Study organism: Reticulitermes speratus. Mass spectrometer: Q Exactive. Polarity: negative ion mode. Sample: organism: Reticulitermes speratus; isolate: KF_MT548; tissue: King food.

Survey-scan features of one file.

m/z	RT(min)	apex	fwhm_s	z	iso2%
265.1493	56.02	1.0e4	95	-	-
277.1459	56.04	1.6e4	1084	-	-
269.1408	56.15	8.9e3	137	-	-
340.2052	56.18	1.1e4	20	-	-
553.8429	56.20	3.8e4	9	-	-
555.8420	56.20	3.7e4	14	-	-
496.7930	56.20	2.2e4	14	-	-
361.9727	56.20	1.9e4	9	-	-
436.8175	56.20	1.9e4	9	-	-
543.7853	56.20	1.8e4	9	-	-
518.2405	56.20	1.4e4	10	-	-
551.7512	56.20	1.2e4	10	-	-
509.8005	56.20	1.1e4	10	-	-
508.2107	56.20	1.0e4	7	-	-
315.9667	56.20	8.7e3	19	-	-
352.8556	56.23	6.2e4	10	-	-
502.7829	56.23	4.0e4	11	-	-
497.7908	56.23	2.4e4	7	-	-
366.9076	56.23	2.2e4	10	-	-
656.7191	56.23	1.7e4	10	-	-
537.7719	56.23	1.7e4	12	-	-
660.7138	56.23	1.4e4	7	-	-
307.0077	56.23	1.2e4	140	-	-
463.7710	56.23	1.2e4	11	-	-
350.8601	56.23	9.2e3	9	-	-
239.1297	56.33	1.2e4	685	-	-
511.7953	56.39	5.0e4	25	-	-
539.7907	56.39	4.1e4	23	-	-
348.8612	56.39	3.7e4	25	-	-
656.7194	56.39	3.3e4	14	1	23
252.9173	56.39	2.2e4	51	-	-
465.7897	56.39	1.7e4	25	-	-
660.7137	56.39	1.6e4	23	-	-
351.9441	56.39	1.2e4	17	-	-
595.7579	56.39	1.0e4	37	-	-
554.8443	56.39	8.7e3	59	-	-
232.9319	56.49	2.5e4	370	-	-
501.7891	56.49	1.4e4	26	-	-
507.8011	56.49	1.2e4	26	-	-
512.7970	56.49	1.0e4	16	-	-
